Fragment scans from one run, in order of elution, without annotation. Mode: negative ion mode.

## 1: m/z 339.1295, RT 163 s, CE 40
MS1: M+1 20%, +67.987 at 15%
strong (>30%): 339.1321 301.0013
medium (5-30%): 113.0238 89.0242 59.0129 171.1734 256.2096

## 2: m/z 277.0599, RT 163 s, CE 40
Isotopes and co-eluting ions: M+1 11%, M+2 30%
strong (>30%): 214.0784
medium (5-30%): 115.0037 248.9417 139.0018 117.0189 212.1971

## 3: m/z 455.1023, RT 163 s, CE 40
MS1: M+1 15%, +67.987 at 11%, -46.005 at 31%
strong (>30%): 217.9083 112.9844
medium (5-30%): 301.0012 68.9948 72.1042 63.0865

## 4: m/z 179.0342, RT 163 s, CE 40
strong (>30%): 134.9869 90.9969
medium (5-30%): 150.9532 179.0362 136.0143 92.9945 59.0126
weak (<5%): 71.0130 87.0083

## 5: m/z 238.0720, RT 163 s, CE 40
strong (>30%): 238.0710 180.0678 138.0560 194.0840
medium (5-30%): 150.0567 119.0497 85.9488 78.0267 137.9024

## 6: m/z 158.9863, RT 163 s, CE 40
strong (>30%): 130.9826 102.9876
medium (5-30%): 86.9927 114.9875 68.9945 70.9977 92.9956
weak (<5%): 59.0132 129.0199

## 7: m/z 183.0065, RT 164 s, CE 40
strong (>30%): 115.0027 168.0060 71.0126
medium (5-30%): 124.0152 94.9160 139.0590 183.0092 138.9079 137.0226 138.9654 139.0406 109.0483 116.9953
weak (<5%): 111.0074 163.0021 115.0403 138.8970 165.0171 121.0277 135.0074

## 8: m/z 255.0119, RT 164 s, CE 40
strong (>30%): 117.0192 186.9314 73.0286
medium (5-30%): 208.9705 102.1072

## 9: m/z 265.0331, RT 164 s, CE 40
strong (>30%): 59.0132 89.0241 152.8952 139.0015 71.0133 119.0353 61.9876 216.8198 216.7619 94.8762 93.0340

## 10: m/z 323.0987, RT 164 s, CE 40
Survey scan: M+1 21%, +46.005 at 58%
strong (>30%): 78.9585 323.1019 300.9774 58.0404

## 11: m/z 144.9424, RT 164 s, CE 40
strong (>30%): 62.4130 74.2899 87.8468 56.5049 55.9207 57.6916

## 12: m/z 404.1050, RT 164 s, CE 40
strong (>30%): 216.6149 61.9875 216.6418 62.3829
medium (5-30%): 177.5533 100.1027

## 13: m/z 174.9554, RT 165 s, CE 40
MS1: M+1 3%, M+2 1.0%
strong (>30%): 146.9602 118.9651
medium (5-30%): 174.9553 117.0182

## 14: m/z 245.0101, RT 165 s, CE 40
strong (>30%): 245.0100 142.9792 172.9788 227.0015
medium (5-30%): 198.9558 152.9968 72.9927 105.1357

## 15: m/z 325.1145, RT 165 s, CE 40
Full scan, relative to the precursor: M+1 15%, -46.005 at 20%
strong (>30%): 325.1144 181.0728 59.0128 183.9153 118.9846 133.9511 89.1219

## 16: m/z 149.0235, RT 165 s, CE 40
strong (>30%): 62.3615 115.7748 88.3865 74.4830

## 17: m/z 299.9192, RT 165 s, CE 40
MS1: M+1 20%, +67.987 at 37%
strong (>30%): 217.4300 217.4040
medium (5-30%): 187.9420 62.3740 96.9596 62.3771 86.5271 50.2452 82.0043 70.6468 82.4794 57.4794 88.5921

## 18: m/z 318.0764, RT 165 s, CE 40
strong (>30%): 300.9936 318.0802 128.0354 215.7521 143.0470

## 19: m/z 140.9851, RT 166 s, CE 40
strong (>30%): 62.3634 99.9404 79.1202 124.3090 74.7182 50.1429

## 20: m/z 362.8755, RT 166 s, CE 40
strong (>30%): 215.0291 215.0789 295.1054 61.0293

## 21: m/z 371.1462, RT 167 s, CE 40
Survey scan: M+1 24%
strong (>30%): 300.9980 150.0566 371.1505 66.0538 364.8196 226.8900 139.9205 140.9382 238.1626

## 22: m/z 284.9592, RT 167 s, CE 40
strong (>30%): 216.3431
medium (5-30%): 172.9550 210.9695 68.4137 57.5625 95.5218

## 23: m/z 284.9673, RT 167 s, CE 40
strong (>30%): 284.9694 210.9701 216.9470 172.9543

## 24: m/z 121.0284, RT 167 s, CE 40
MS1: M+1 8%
strong (>30%): 121.0284
medium (5-30%): 62.3668 95.6108 69.0930 99.1267 70.6706 105.3494

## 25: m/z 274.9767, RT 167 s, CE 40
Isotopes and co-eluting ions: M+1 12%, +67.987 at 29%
strong (>30%): 139.0002 216.9168 206.9886
medium (5-30%): 216.8910 105.1121 70.0273

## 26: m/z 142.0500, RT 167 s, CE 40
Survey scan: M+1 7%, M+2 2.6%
strong (>30%): 67.9306 62.3903 59.6404 78.7856 122.8556 67.6318 91.2427 61.5974

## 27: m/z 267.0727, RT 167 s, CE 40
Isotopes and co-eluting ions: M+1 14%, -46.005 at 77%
strong (>30%): 267.0717 135.0318 151.0268
medium (5-30%): 113.0237 139.0018 85.0287 232.7770 59.0131

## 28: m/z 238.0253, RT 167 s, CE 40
strong (>30%): 215.8510 180.0656 238.0286 215.8255
medium (5-30%): 194.0837 163.0407 138.0563 176.0724 103.9203 72.0521 60.0623 57.0615

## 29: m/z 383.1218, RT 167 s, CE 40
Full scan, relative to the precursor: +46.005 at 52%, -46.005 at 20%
strong (>30%): 134.0477 300.9846 383.1238 98.0263 182.8023 70.0506

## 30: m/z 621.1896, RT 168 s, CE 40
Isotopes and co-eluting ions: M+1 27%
strong (>30%): 300.9993 50.9715 562.5856 508.3413

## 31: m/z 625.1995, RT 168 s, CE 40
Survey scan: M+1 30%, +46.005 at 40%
strong (>30%): 300.9873
medium (5-30%): 213.0238 158.9464 246.8677 323.6985 535.2493 213.0471 305.2730

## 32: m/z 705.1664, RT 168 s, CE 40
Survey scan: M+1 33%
strong (>30%): 219.1906 219.2174 300.9775 158.9302
medium (5-30%): 68.9679

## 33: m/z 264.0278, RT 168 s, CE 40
strong (>30%): 220.0888 180.0679 220.0633
medium (5-30%): 232.7672 151.0634 149.9968

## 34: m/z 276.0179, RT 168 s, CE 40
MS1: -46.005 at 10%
strong (>30%): 186.0216 215.7655 248.0274 164.0339 232.0258
medium (5-30%): 230.0139 102.9491 103.9202 191.7808

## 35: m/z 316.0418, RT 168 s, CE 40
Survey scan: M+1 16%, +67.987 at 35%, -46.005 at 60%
strong (>30%): 180.0674 219.8468 300.9982 248.0570 181.8836 120.1221 112.9859 107.9030

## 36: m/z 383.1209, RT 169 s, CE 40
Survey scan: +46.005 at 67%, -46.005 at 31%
strong (>30%): 383.1248 134.0477 214.7598 300.9971 214.8092 180.0678 287.8050

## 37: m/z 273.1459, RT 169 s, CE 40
strong (>30%): 216.8868
medium (5-30%): 117.0199 227.0702 172.9779 112.0343 191.7858 133.0140 199.2022

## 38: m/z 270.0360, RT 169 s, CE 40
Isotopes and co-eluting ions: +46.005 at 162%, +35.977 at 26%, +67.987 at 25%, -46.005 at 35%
strong (>30%): 218.0349 202.0507
medium (5-30%): 226.0058 85.0566 77.1110

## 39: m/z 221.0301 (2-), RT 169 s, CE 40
strong (>30%): 192.9285 218.0108 174.9207 218.0368
medium (5-30%): 176.9344 300.9771 202.9154 158.9241 113.0018 62.3692 71.0131 85.0286 301.0127 51.2169 63.3837 92.9945 56.9764 53.7549 68.6973

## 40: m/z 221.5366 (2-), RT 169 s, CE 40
strong (>30%): 217.1415 192.9286 174.9197
medium (5-30%): 59.0129 301.0020 75.0080 92.9954 206.0229 202.9139 62.3776 71.0129 85.0291 180.6246 170.6031 292.7018 103.9195 85.9517 174.5608 51.6944 229.6329 258.6136 54.8386

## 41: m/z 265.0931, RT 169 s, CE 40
strong (>30%): 59.0132 152.8951 139.0017 196.9605 89.0243 111.0089 61.9875 71.0132 85.0291 152.8823 86.9279 139.1770 203.2418

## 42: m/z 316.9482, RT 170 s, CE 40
strong (>30%): 215.1733 112.9847 300.9793
medium (5-30%): 215.1484 301.0149

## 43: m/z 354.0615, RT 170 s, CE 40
strong (>30%): 215.9593 301.0017 215.9342

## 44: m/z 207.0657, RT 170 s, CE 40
strong (>30%): 139.0003 162.9823 118.9920
medium (5-30%): 161.0446 162.9245 162.9994 75.0020
weak (<5%): 73.0290

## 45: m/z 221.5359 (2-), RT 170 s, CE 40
strong (>30%): 192.9281 174.9196 92.9949 59.0128 85.0290 206.0230
medium (5-30%): 101.0235 300.9894 75.0081 103.9201 52.3844 440.3199 218.0050 118.9003 55.5666 160.5205 56.2437

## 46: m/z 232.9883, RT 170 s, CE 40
strong (>30%): 232.9877 188.9978 145.0075 214.9164
medium (5-30%): 164.9282 136.9321 215.1020 96.9687

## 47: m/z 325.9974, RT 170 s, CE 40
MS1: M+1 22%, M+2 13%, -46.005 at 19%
strong (>30%): 301.0039 251.9978 298.0072 189.9983 310.3557 235.8572

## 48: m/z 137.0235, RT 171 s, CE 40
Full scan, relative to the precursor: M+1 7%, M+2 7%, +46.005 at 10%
strong (>30%): 81.9946 86.0982 69.0392 76.0199 83.0225 124.9395 93.0495 50.9810

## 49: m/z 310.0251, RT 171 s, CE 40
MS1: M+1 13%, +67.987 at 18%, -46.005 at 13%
strong (>30%): 216.9859 264.0176
medium (5-30%): 190.0202 301.0000 209.0152 218.0154 148.1222 310.0270 168.9625

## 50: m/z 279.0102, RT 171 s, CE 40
strong (>30%): 216.3511 117.0196 216.3767
medium (5-30%): 62.3840 103.7490 243.4843 62.3872 69.8519 123.4342 64.3531 54.7645

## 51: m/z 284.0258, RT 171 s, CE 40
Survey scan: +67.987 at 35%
strong (>30%): 256.0348 98.9559 113.0740
medium (5-30%): 54.9931 142.9467 278.2408 114.9520 191.2113

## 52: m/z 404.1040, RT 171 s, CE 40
strong (>30%): 216.1536 61.9872
medium (5-30%): 301.0080 300.9757 86.0019 59.9790

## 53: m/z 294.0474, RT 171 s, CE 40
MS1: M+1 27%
strong (>30%): 294.0514 216.1212 216.1734 248.0450 292.2527 261.0888 112.8496 96.9410 216.1386

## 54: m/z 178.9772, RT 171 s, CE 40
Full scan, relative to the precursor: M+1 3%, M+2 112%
strong (>30%): 134.9870 90.9970 178.9794
medium (5-30%): 150.9534 136.0145 92.9946
weak (<5%): 71.0134 59.0131 87.0084

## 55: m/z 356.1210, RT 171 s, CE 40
strong (>30%): 215.8660 300.9931 215.8922
medium (5-30%): 89.0236 186.8604

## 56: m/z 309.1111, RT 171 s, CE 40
strong (>30%): 309.1154 218.0975 146.0828 218.1236
medium (5-30%): 59.0131 300.9874 159.0330

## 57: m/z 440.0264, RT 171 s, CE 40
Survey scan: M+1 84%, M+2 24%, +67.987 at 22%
strong (>30%): 218.5630
medium (5-30%): 156.6730 72.7356 54.1453 341.1826 120.6316 54.3095 132.8655 108.7347 63.5105

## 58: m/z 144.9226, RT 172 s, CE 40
strong (>30%): 125.0241 68.7046 123.2543

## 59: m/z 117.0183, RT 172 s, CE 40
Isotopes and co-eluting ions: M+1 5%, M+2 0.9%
strong (>30%): 62.3772 74.4532 71.1703 52.2363 56.5425

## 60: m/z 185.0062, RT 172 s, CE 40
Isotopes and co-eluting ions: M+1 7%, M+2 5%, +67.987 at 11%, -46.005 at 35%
strong (>30%): 117.0183 73.0284
medium (5-30%): 156.9989 156.8942 57.9748 140.9000
weak (<5%): 140.9614 156.9567

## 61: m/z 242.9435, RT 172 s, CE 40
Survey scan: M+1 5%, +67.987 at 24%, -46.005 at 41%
strong (>30%): 174.9553 146.9602
medium (5-30%): 118.9651 87.0082
weak (<5%): 199.0074 139.0697 78.0839

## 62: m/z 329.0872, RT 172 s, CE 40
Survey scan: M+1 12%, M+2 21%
strong (>30%): 300.9704 301.0139 61.9875 167.0367

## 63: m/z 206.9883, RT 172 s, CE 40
strong (>30%): 139.0003 162.9823 118.9920
medium (5-30%): 206.9913 75.0020 161.0446 162.9246

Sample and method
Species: Triticum aestivum
MS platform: Thermo Q Exactive HF-X Orbitrap
Strain: Zhengmai 7698
Method: negative polarity, C18
Extract: 80% methanol
Material: grain
This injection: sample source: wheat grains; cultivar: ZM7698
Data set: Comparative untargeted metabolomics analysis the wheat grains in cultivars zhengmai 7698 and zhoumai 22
